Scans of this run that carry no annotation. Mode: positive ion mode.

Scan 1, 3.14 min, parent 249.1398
101.058 ... 649
127.034 ... 493
187.095 ... 574
187.117 ... 473
190.113 ... 290
203.160 ... 311
206.138 ... 500
209.051 ... 453
215.132 ... 723
228.062 ... 284
231.079 ... 432
233.127 ... 764
233.145 ... 980
245.069 ... 1000

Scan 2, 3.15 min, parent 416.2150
89.061 ... 83
133.085 ... 30
181.122 ... 73
226.106 ... 43
227.057 ... 109
228.121 ... 1000
229.124 ... 80
245.068 ... 40
263.082 ... 32
275.159 ... 32
309.180 ... 32
336.197 ... 61
392.711 ... 33
393.193 ... 42

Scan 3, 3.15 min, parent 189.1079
83.084 ... 47
125.096 ... 733
126.096 ... 56
137.060 ... 73
145.034 ... 49
153.090 ... 49
171.101 ... 1000
172.039 ... 53
189.112 ... 965

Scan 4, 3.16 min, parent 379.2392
89.059 ... 603
133.085 ... 1000
155.096 ... 135
177.109 ... 207
210.117 ... 133
233.068 ... 125
243.152 ... 152
359.185 ... 168
362.219 ... 495
362.723 ... 325
363.226 ... 162
370.735 ... 302
373.214 ... 522
377.195 ... 151

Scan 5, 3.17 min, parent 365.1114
89.061 ... 1000
102.067 ... 717
124.080 ... 566
133.063 ... 619
133.084 ... 752
134.091 ... 555
135.086 ... 711
155.094 ... 572
227.064 ... 549
228.119 ... 601
320.206 ... 711
325.017 ... 584
333.249 ... 659
363.215 ... 682

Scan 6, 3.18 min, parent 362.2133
89.059 ... 132
109.106 ... 146
133.085 ... 533
149.130 ... 129
155.096 ... 325
177.110 ... 288
233.190 ... 229
241.142 ... 185
308.217 ... 384
309.226 ... 139
326.228 ... 1000
342.237 ... 142
343.139 ... 145
344.233 ... 135

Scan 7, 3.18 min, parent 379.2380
89.059 ... 1000
103.040 ... 910
103.076 ... 834
133.087 ... 799
147.064 ... 402
184.117 ... 386
232.131 ... 378
235.116 ... 339
240.105 ... 331
259.082 ... 496
315.165 ... 488
361.167 ... 527
362.221 ... 890
377.198 ... 673

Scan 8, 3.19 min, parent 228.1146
150.997 ... 512
155.070 ... 595
155.105 ... 859
163.114 ... 636
174.122 ... 735
175.075 ... 1000
175.149 ... 818
209.117 ... 562
211.073 ... 578

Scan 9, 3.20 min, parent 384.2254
87.043 ... 42
89.059 ... 838
90.065 ... 46
102.068 ... 60
133.086 ... 1000
134.090 ... 89
155.099 ... 112
175.097 ... 83
177.111 ... 478
199.123 ... 96
221.139 ... 176
265.169 ... 49
283.171 ... 45
309.190 ... 83

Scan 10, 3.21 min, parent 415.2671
89.057 ... 189
113.060 ... 203
133.090 ... 437
177.116 ... 1000
185.094 ... 231
219.169 ... 186
228.123 ... 521
309.195 ... 201
331.214 ... 180
340.268 ... 218
356.188 ... 210
379.198 ... 244
397.223 ... 218
405.737 ... 195

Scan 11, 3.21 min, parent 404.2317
89.060 ... 381
133.088 ... 929
166.094 ... 266
177.112 ... 902
188.101 ... 286
196.085 ... 272
217.102 ... 227
232.126 ... 464
254.145 ... 511
265.163 ... 239
385.238 ... 247
395.223 ... 1000
395.730 ... 919
396.229 ... 242

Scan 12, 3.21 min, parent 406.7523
89.060 ... 786
131.073 ... 220
132.028 ... 184
133.087 ... 1000
134.091 ... 178
166.087 ... 176
175.099 ... 297
177.106 ... 359
190.047 ... 168
265.167 ... 238
362.257 ... 293
384.239 ... 236
396.222 ... 331
397.244 ... 242

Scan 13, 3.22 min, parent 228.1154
111.042 ... 954
116.930 ... 341
137.088 ... 579
167.143 ... 784
181.123 ... 875
182.124 ... 557
186.959 ... 898
191.111 ... 193
193.083 ... 1000
206.906 ... 670

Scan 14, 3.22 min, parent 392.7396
89.059 ... 703
103.039 ... 152
133.085 ... 1000
177.113 ... 393
199.125 ... 125
221.136 ... 162
243.153 ... 210
309.193 ... 91
340.712 ... 86
341.204 ... 97
384.233 ... 197
384.730 ... 150
385.243 ... 91
391.177 ... 81

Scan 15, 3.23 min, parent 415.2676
89.058 ... 317
103.041 ... 226
108.044 ... 269
130.072 ... 310
133.084 ... 330
145.101 ... 221
147.064 ... 226
157.089 ... 302
169.085 ... 289
177.085 ... 228
285.184 ... 305
335.168 ... 254
413.216 ... 1000
413.703 ... 459

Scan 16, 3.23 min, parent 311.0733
147.112 ... 172
161.064 ... 147
170.058 ... 452
187.106 ... 138
207.146 ... 136
218.021 ... 1000
231.089 ... 151
231.136 ... 239
247.058 ... 134
251.177 ... 218
291.130 ... 360
291.175 ... 134
304.138 ... 180
309.161 ... 561

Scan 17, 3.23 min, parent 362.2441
76.033 ... 430
130.046 ... 435
209.117 ... 454
229.138 ... 502
233.197 ... 657
249.125 ... 445
278.138 ... 387
308.225 ... 933
324.208 ... 517
326.229 ... 1000
327.229 ... 870
344.252 ... 638
345.222 ... 416
362.248 ... 923

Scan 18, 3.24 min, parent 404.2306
89.061 ... 462
133.086 ... 808
154.042 ... 173
166.088 ... 204
175.107 ... 153
177.109 ... 247
191.151 ... 197
193.050 ... 1000
211.068 ... 187
343.219 ... 155
352.204 ... 153
387.164 ... 280
395.226 ... 302
404.232 ... 170

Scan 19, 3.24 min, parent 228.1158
95.086 ... 927
125.094 ... 263
173.093 ... 895
182.133 ... 1000
193.123 ... 873
210.152 ... 568

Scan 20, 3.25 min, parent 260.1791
97.062 ... 170
112.114 ... 110
124.077 ... 95
130.123 ... 1000
156.105 ... 141
157.067 ... 159
167.117 ... 98
169.124 ... 252
179.107 ... 112
188.107 ... 121
188.130 ... 229
216.156 ... 261
226.041 ... 166
227.125 ... 113

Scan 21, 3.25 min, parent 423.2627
89.061 ... 353
124.081 ... 151
131.070 ... 159
133.086 ... 855
177.113 ... 416
221.139 ... 206
232.128 ... 151
265.164 ... 182
406.248 ... 1000
406.752 ... 281
407.253 ... 168
414.766 ... 539
415.264 ... 299
417.242 ... 377

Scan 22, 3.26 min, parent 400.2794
89.061 ... 140
103.040 ... 134
133.087 ... 216
140.067 ... 167
147.107 ... 115
177.108 ... 168
191.128 ... 121
195.092 ... 146
205.150 ... 112
208.128 ... 116
223.153 ... 111
233.075 ... 115
284.995 ... 121
383.266 ... 1000

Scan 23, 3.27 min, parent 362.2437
95.086 ... 30
109.100 ... 45
215.178 ... 30
233.190 ... 96
243.156 ... 63
251.199 ... 142
252.207 ... 31
269.212 ... 27
308.223 ... 239
309.222 ... 57
326.233 ... 1000
327.235 ... 179
328.235 ... 31
344.243 ... 144

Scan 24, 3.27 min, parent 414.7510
89.060 ... 616
90.064 ... 151
124.081 ... 188
130.083 ... 109
133.086 ... 1000
177.112 ... 353
199.123 ... 194
221.139 ... 344
228.124 ... 190
265.162 ... 109
283.178 ... 108
309.191 ... 233
406.249 ... 177
413.214 ... 124

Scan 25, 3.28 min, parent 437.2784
87.045 ... 486
98.060 ... 403
175.103 ... 348
177.117 ... 814
250.166 ... 383
254.052 ... 407
268.141 ... 344
299.161 ... 372
303.160 ... 340
309.192 ... 510
392.181 ... 419
400.206 ... 395
428.770 ... 352
435.245 ... 1000

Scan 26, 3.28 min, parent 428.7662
89.059 ... 1000
131.072 ... 287
133.085 ... 274
177.113 ... 856
178.124 ... 267
249.165 ... 365
287.131 ... 274
349.156 ... 283
397.242 ... 469
409.223 ... 300
417.242 ... 313
421.754 ... 876
422.252 ... 267
427.157 ... 313

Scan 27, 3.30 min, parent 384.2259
87.046 ... 547
103.076 ... 695
191.126 ... 478
203.131 ... 565
229.201 ... 472
252.182 ... 559
253.164 ... 459
326.238 ... 491
327.204 ... 547
331.196 ... 472
345.064 ... 447
378.412 ... 516
382.222 ... 547
382.268 ... 1000

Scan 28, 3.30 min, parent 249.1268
89.059 ... 139
115.076 ... 759
131.066 ... 323
131.088 ... 145
133.099 ... 150
157.122 ... 895
158.124 ... 102
175.108 ... 107
178.089 ... 120
203.129 ... 1000
204.119 ... 171
205.121 ... 64
225.003 ... 132
232.079 ... 201

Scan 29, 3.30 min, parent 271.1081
113.064 ... 226
168.141 ... 325
177.125 ... 271
183.118 ... 242
207.151 ... 220
210.185 ... 312
211.102 ... 264
229.213 ... 287
235.132 ... 427
237.160 ... 834
247.165 ... 296
253.163 ... 255
255.078 ... 373
255.172 ... 1000

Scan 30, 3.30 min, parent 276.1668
81.070 ... 231
95.057 ... 170
150.130 ... 231
188.126 ... 1000
211.147 ... 167
214.127 ... 212
215.106 ... 273
217.080 ... 257
230.160 ... 199
232.184 ... 708
233.081 ... 175
238.167 ... 241
257.189 ... 244
260.236 ... 159

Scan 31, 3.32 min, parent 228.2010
145.954 ... 90
149.059 ... 259
153.090 ... 43
156.137 ... 184
182.989 ... 129
183.149 ... 1000
184.149 ... 192
211.097 ... 110
212.173 ... 80
224.066 ... 55

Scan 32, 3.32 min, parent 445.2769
89.057 ... 389
103.038 ... 337
133.085 ... 1000
177.111 ... 878
193.049 ... 365
210.117 ... 225
237.078 ... 193
427.289 ... 796
428.257 ... 670
428.292 ... 188
428.765 ... 189
436.768 ... 713
437.271 ... 227
437.769 ... 175

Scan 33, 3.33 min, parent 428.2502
87.047 ... 112
89.059 ... 573
133.086 ... 1000
161.119 ... 133
177.112 ... 479
193.048 ... 113
199.125 ... 233
203.129 ... 125
221.135 ... 237
239.151 ... 112
243.151 ... 159
267.176 ... 95
367.981 ... 85
426.209 ... 101

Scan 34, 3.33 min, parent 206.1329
167.010 ... 175
170.116 ... 427
178.114 ... 287
179.136 ... 185
187.031 ... 255
188.131 ... 1000
189.987 ... 59

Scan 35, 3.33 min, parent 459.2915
117.056 ... 351
133.087 ... 501
163.098 ... 341
177.114 ... 1000
186.113 ... 315
195.033 ... 357
231.061 ... 426
235.125 ... 338
287.183 ... 344
291.098 ... 308
354.212 ... 429
441.266 ... 482
450.768 ... 406
457.234 ... 620

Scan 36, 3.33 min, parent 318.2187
109.101 ... 235
121.067 ... 80
123.116 ... 110
207.172 ... 190
270.110 ... 99
273.193 ... 88
276.905 ... 104
282.207 ... 1000
284.212 ... 79
284.265 ... 119
300.217 ... 624
300.281 ... 100
301.223 ... 257
309.162 ... 99

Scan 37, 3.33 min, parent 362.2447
133.096 ... 221
173.081 ... 303
183.060 ... 235
243.162 ... 243
251.197 ... 219
279.095 ... 211
282.172 ... 231
285.093 ... 200
308.188 ... 207
308.228 ... 376
311.202 ... 203
326.236 ... 1000
345.145 ... 262
345.257 ... 346

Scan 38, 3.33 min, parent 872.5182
89.060 ... 696
203.122 ... 688
280.130 ... 736
339.260 ... 704
377.170 ... 704
415.281 ... 952
449.262 ... 816
776.231 ... 704
787.247 ... 792
846.446 ... 856
855.517 ... 704
858.032 ... 1000
869.156 ... 720
870.430 ... 992

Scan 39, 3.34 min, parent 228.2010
101.044 ... 232
111.041 ... 164
129.030 ... 164
129.054 ... 592
156.136 ... 261
157.100 ... 207
158.128 ... 224
163.941 ... 224
181.128 ... 176
182.156 ... 278
183.149 ... 1000
192.107 ... 193
211.091 ... 156
211.137 ... 227

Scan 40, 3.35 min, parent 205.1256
152.083 ... 317
170.113 ... 260
178.118 ... 1000
186.113 ... 328
187.076 ... 263
188.129 ... 502
188.218 ... 85

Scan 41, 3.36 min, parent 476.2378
86.088 ... 140
89.058 ... 108
129.098 ... 103
133.088 ... 110
147.093 ... 135
177.113 ... 279
193.041 ... 121
228.120 ... 149
255.089 ... 155
269.136 ... 1000
327.201 ... 110
438.195 ... 123
469.265 ... 146
473.434 ... 140

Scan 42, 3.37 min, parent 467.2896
89.060 ... 456
133.086 ... 1000
134.097 ... 173
177.112 ... 425
221.138 ... 125
232.131 ... 200
243.157 ... 174
295.688 ... 140
428.269 ... 146
450.276 ... 307
458.786 ... 628
461.264 ... 351
461.763 ... 193
467.296 ... 227

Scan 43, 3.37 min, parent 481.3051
99.041 ... 362
133.085 ... 828
158.055 ... 365
166.087 ... 412
177.112 ... 638
230.146 ... 341
235.155 ... 351
265.161 ... 351
267.120 ... 767
269.138 ... 627
450.244 ... 341
472.808 ... 409
479.249 ... 1000
481.312 ... 903

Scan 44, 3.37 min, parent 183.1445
97.967 ... 410
101.043 ... 425
141.963 ... 580
143.090 ... 552
143.958 ... 321
156.137 ... 698
159.965 ... 443
160.974 ... 358
161.096 ... 420
183.148 ... 1000

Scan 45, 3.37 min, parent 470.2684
89.061 ... 185
133.068 ... 162
133.087 ... 1000
177.113 ... 644
178.119 ... 144
221.140 ... 314
267.123 ... 197
309.194 ... 128
421.885 ... 132
427.284 ... 137
439.254 ... 134
458.783 ... 137
461.253 ... 265
468.247 ... 138

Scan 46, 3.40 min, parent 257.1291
124.068 ... 689
153.092 ... 523
169.063 ... 629
173.128 ... 444
195.070 ... 649
204.031 ... 556
215.127 ... 450
219.213 ... 331
220.123 ... 298
221.111 ... 351
226.076 ... 536
239.123 ... 1000

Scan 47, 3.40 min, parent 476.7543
103.039 ... 859
117.116 ... 515
127.040 ... 523
133.087 ... 894
147.063 ... 625
177.109 ... 672
185.083 ... 485
191.089 ... 515
193.046 ... 707
235.121 ... 796
237.075 ... 638
261.131 ... 685
309.187 ... 1000
327.197 ... 464

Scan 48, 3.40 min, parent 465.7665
133.086 ... 545
166.090 ... 315
196.057 ... 299
259.122 ... 284
265.167 ... 302
349.175 ... 299
403.897 ... 405
413.192 ... 315
431.143 ... 287
441.274 ... 386
445.228 ... 327
458.790 ... 290
463.250 ... 1000
464.255 ... 829

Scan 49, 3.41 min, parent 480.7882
89.061 ... 292
103.040 ... 95
133.085 ... 1000
134.089 ... 116
166.085 ... 109
177.111 ... 571
221.137 ... 231
243.152 ... 120
265.166 ... 111
309.196 ... 108
327.197 ... 86
472.295 ... 155
472.781 ... 98
479.250 ... 221

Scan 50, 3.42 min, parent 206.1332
76.072 ... 254
99.043 ... 1000
119.089 ... 361
143.109 ... 361
149.097 ... 649
161.023 ... 190
170.116 ... 474
171.114 ... 205
179.034 ... 281
188.127 ... 716
189.136 ... 190
204.117 ... 80

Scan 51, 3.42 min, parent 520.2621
131.066 ... 802
162.090 ... 981
178.119 ... 925
187.027 ... 792
195.125 ... 915
202.131 ... 1000
233.067 ... 990
281.138 ... 736
325.135 ... 821
327.240 ... 821
422.192 ... 962
445.083 ... 726
497.010 ... 783
517.782 ... 868

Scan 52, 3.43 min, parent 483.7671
87.041 ... 339
89.060 ... 1000
133.084 ... 472
135.088 ... 273
166.085 ... 273
177.123 ... 320
188.104 ... 301
191.132 ... 286
201.091 ... 292
203.143 ... 311
277.145 ... 441
283.151 ... 354
458.320 ... 289
472.793 ... 301

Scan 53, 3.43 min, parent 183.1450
95.091 ... 173
97.969 ... 318
141.956 ... 1000
156.135 ... 201
158.967 ... 95
159.968 ... 236
161.109 ... 208
161.941 ... 113
162.010 ... 100
165.090 ... 328
183.143 ... 173

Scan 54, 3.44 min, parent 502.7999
89.059 ... 773
133.086 ... 1000
175.096 ... 83
177.112 ... 679
178.114 ... 94
199.125 ... 115
221.139 ... 427
243.151 ... 153
254.143 ... 85
265.165 ... 139
397.239 ... 82
494.306 ... 146
494.796 ... 188
501.262 ... 127

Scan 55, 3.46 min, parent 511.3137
89.056 ... 585
117.090 ... 326
133.086 ... 981
144.073 ... 319
155.097 ... 264
177.115 ... 1000
199.132 ... 245
221.140 ... 339
237.140 ... 250
279.139 ... 266
454.236 ... 266
502.805 ... 372
503.314 ... 385
505.276 ... 248

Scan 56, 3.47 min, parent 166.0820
84.957 ... 134
94.066 ... 233
126.004 ... 214
138.054 ... 1000
139.061 ... 538

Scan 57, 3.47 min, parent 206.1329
82.945 ... 144
102.054 ... 543
109.099 ... 500
149.024 ... 521
170.115 ... 712
178.129 ... 242
188.131 ... 1000
189.136 ... 784

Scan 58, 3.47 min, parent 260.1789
121.083 ... 159
143.072 ... 169
147.117 ... 69
152.107 ... 238
170.113 ... 208
188.128 ... 1000
189.126 ... 159
216.145 ... 141
242.172 ... 133

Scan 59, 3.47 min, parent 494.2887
87.041 ... 545
89.059 ... 633
90.066 ... 295
133.085 ... 1000
191.087 ... 288
221.139 ... 360
243.154 ... 364
258.042 ... 304
285.073 ... 367
288.226 ... 282
325.123 ... 354
435.250 ... 348
471.534 ... 382
491.270 ... 301

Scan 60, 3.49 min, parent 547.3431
89.062 ... 606
133.084 ... 622
177.111 ... 1000
178.120 ... 870
221.138 ... 943
228.125 ... 689
239.147 ... 699
265.168 ... 575
333.058 ... 751
359.041 ... 523
372.258 ... 528
483.268 ... 539
538.845 ... 710
545.278 ... 746

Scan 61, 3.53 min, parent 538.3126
89.059 ... 485
131.073 ... 124
133.086 ... 1000
177.112 ... 384
199.131 ... 109
221.141 ... 210
243.148 ... 110
265.165 ... 157
274.185 ... 68
318.152 ... 70
351.211 ... 73
353.219 ... 78
432.775 ... 69
535.304 ... 71

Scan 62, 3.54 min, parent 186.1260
93.068 ... 228
114.972 ... 210
121.103 ... 147
123.079 ... 254
127.095 ... 518
128.099 ... 287
130.123 ... 245
139.110 ... 812
145.105 ... 1000
150.100 ... 198
158.116 ... 359
163.117 ... 560
163.952 ... 270
186.129 ... 350

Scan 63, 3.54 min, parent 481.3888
89.059 ... 834
113.056 ... 261
133.088 ... 255
163.114 ... 295
180.040 ... 255
228.125 ... 348
247.129 ... 274
288.163 ... 283
421.998 ... 255
447.222 ... 323
457.041 ... 255
462.295 ... 255
479.181 ... 277
481.395 ... 1000

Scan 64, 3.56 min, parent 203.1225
81.069 ... 470
95.084 ... 881
116.979 ... 552
139.106 ... 664
185.118 ... 1000

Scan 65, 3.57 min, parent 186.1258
119.973 ... 144
127.094 ... 104
128.098 ... 188
131.084 ... 96
138.926 ... 121
140.113 ... 165
145.108 ... 238
145.934 ... 129
146.104 ... 127
149.096 ... 113
163.112 ... 1000
168.101 ... 177
169.126 ... 152
181.128 ... 246

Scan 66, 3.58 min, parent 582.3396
87.041 ... 135
89.058 ... 497
102.065 ... 103
103.039 ... 94
117.091 ... 146
133.086 ... 1000
134.088 ... 117
177.112 ... 578
178.113 ... 105
193.046 ... 103
199.125 ... 159
221.140 ... 290
579.840 ... 150
582.345 ... 159

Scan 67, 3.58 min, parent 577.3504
89.058 ... 471
103.039 ... 707
133.087 ... 1000
147.065 ... 197
177.115 ... 356
193.050 ... 452
235.119 ... 307
265.164 ... 425
297.171 ... 202
506.971 ... 203
525.322 ... 216
563.274 ... 302
568.850 ... 252
577.355 ... 505

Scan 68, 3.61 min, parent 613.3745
89.059 ... 439
133.085 ... 1000
134.088 ... 68
177.113 ... 582
178.116 ... 79
199.130 ... 110
221.135 ... 265
274.189 ... 66
287.189 ... 104
295.694 ... 78
298.165 ... 65
309.193 ... 64
353.219 ... 90
611.328 ... 154

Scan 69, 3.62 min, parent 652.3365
102.052 ... 759
129.099 ... 740
136.074 ... 562
193.048 ... 803
227.119 ... 580
237.071 ... 883
306.148 ... 580
369.107 ... 629
373.248 ... 734
424.241 ... 784
634.327 ... 629
649.413 ... 592
649.931 ... 1000
650.290 ... 716

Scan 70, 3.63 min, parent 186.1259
124.966 ... 175
145.101 ... 197
159.007 ... 253
163.114 ... 1000
168.098 ... 229
170.083 ... 199
181.125 ... 175
182.128 ... 199

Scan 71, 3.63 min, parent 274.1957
84.042 ... 239
107.067 ... 283
126.095 ... 255
144.137 ... 387
158.118 ... 367
170.118 ... 468
183.167 ... 197
188.128 ... 1000
206.123 ... 158
221.120 ... 216
230.157 ... 155
239.147 ... 309
247.076 ... 151
257.154 ... 227

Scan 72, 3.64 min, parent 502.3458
89.064 ... 208
147.102 ... 148
205.143 ... 286
225.163 ... 200
228.119 ... 598
263.185 ... 237
296.186 ... 468
297.187 ... 172
365.196 ... 145
446.222 ... 171
485.288 ... 161
485.334 ... 1000
493.718 ... 145
500.241 ... 171

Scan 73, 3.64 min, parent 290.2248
91.052 ... 110
125.066 ... 160
147.116 ... 120
171.136 ... 1000
175.112 ... 146
195.128 ... 153
201.128 ... 180
215.177 ... 125
216.142 ... 286
245.148 ... 135
261.067 ... 113
273.166 ... 132
275.210 ... 129
288.195 ... 592

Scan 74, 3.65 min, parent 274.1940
100.114 ... 149
126.127 ... 134
140.108 ... 90
144.139 ... 561
145.139 ... 85
158.121 ... 116
171.115 ... 112
173.092 ... 90
179.114 ... 108
187.111 ... 111
188.127 ... 1000
189.130 ... 102
199.146 ... 118
231.102 ... 86

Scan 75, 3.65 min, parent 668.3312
133.086 ... 284
177.111 ... 82
193.050 ... 1000
194.051 ... 120
199.121 ... 63
237.078 ... 670
238.085 ... 86
281.098 ... 145
343.181 ... 65
369.154 ... 71
651.322 ... 565
652.337 ... 202
665.444 ... 79
666.416 ... 65

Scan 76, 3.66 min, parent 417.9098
89.060 ... 416
102.068 ... 198
115.078 ... 198
124.087 ... 236
133.085 ... 867
134.089 ... 243
146.092 ... 199
175.097 ... 203
177.110 ... 1000
191.142 ... 232
221.140 ... 406
222.139 ... 317
329.219 ... 208
416.208 ... 201

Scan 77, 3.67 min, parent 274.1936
102.055 ... 110
107.070 ... 139
144.138 ... 374
178.042 ... 155
184.133 ... 117
187.071 ... 172
188.127 ... 1000
189.126 ... 121
207.141 ... 158
221.148 ... 139
229.911 ... 124
234.866 ... 139
245.188 ... 104
255.137 ... 121

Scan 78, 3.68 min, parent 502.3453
85.047 ... 330
89.061 ... 676
133.090 ... 598
146.095 ... 246
147.101 ... 489
187.108 ... 310
215.138 ... 257
228.121 ... 1000
229.142 ... 475
265.173 ... 475
438.186 ... 249
485.293 ... 321
485.337 ... 997
486.338 ... 318

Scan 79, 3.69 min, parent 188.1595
127.110 ... 345
127.143 ... 153
133.101 ... 147
146.105 ... 97
153.134 ... 147
163.116 ... 91
164.115 ... 85
165.145 ... 106
169.088 ... 129
171.139 ... 1000
182.129 ... 159
186.128 ... 114

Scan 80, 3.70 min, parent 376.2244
125.095 ... 43
170.117 ... 73
186.042 ... 44
188.127 ... 1000
189.134 ... 76
197.155 ... 46
205.059 ... 46
206.142 ... 61
259.131 ... 44
277.147 ... 82
282.182 ... 46
358.220 ... 170
359.189 ... 72
359.218 ... 61

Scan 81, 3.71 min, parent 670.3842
89.060 ... 156
133.085 ... 1000
155.100 ... 158
177.113 ... 459
178.114 ... 178
193.050 ... 151
221.137 ... 309
265.163 ... 336
283.177 ... 123
309.189 ... 161
353.215 ... 332
369.146 ... 125
651.329 ... 141
670.384 ... 175

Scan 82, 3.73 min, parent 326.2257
147.110 ... 359
159.116 ... 294
200.123 ... 248
207.125 ... 248
230.157 ... 248
239.092 ... 317
245.196 ... 256
259.076 ... 324
261.139 ... 332
267.031 ... 263
268.192 ... 260
281.203 ... 263
308.229 ... 1000
309.232 ... 366

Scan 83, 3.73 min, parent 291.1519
163.076 ... 213
167.070 ... 213
171.119 ... 261
189.083 ... 187
199.146 ... 225
217.155 ... 173
218.178 ... 265
227.163 ... 341
245.154 ... 194
255.115 ... 213
273.173 ... 256
274.173 ... 168
289.257 ... 272
291.156 ... 1000

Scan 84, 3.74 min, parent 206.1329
102.055 ... 634
103.072 ... 245
165.942 ... 239
170.116 ... 296
188.127 ... 1000

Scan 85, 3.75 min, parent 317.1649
177.161 ... 559
229.155 ... 457
232.039 ... 504
234.890 ... 661
242.130 ... 472
254.216 ... 567
259.087 ... 465
271.168 ... 504
273.141 ... 504
280.257 ... 661
283.137 ... 717
291.101 ... 488
300.220 ... 1000
315.267 ... 606

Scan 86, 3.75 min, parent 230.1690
123.082 ... 90
123.120 ... 48
139.004 ... 64
148.168 ... 38
150.144 ... 59
159.158 ... 85
166.160 ... 76
184.177 ... 162
186.183 ... 65
212.164 ... 1000
212.219 ... 60
213.143 ... 53
213.167 ... 143
230.171 ... 49

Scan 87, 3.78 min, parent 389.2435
138.098 ... 113
185.117 ... 223
201.108 ... 151
217.152 ... 121
235.155 ... 115
239.046 ... 146
240.153 ... 115
295.172 ... 201
315.165 ... 130
337.263 ... 151
354.260 ... 878
355.278 ... 198
371.182 ... 165
389.247 ... 1000

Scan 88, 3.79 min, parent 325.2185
86.096 ... 593
91.053 ... 639
133.103 ... 219
147.115 ... 169
178.058 ... 185
180.148 ... 204
233.166 ... 1000
234.147 ... 178
234.174 ... 185
247.101 ... 200
249.184 ... 174
288.237 ... 196
315.212 ... 274
323.232 ... 250

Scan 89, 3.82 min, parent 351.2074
109.067 ... 310
135.120 ... 205
225.094 ... 191
228.182 ... 186
245.114 ... 189
251.175 ... 248
269.201 ... 251
287.204 ... 368
289.172 ... 165
289.219 ... 232
293.206 ... 228
305.127 ... 207
333.208 ... 1000
335.192 ... 193

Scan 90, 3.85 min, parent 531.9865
102.069 ... 125
103.040 ... 100
131.068 ... 93
133.085 ... 1000
134.089 ... 145
155.098 ... 130
175.094 ... 144
177.114 ... 413
178.117 ... 84
221.137 ... 342
232.127 ... 82
235.119 ... 81
243.146 ... 82
530.346 ... 82

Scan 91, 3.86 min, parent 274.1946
101.033 ... 52
109.101 ... 50
144.135 ... 110
145.099 ... 60
145.138 ... 49
149.098 ... 74
187.118 ... 77
188.127 ... 1000
226.102 ... 46
229.996 ... 52
234.996 ... 48
250.936 ... 49
257.120 ... 47
272.179 ... 54

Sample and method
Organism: Homo sapiens
Acquired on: maXis
Preparation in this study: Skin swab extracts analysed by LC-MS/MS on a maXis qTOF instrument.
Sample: material: skin swab extract
Data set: skin swabs
Tags: skin swabs, lesions
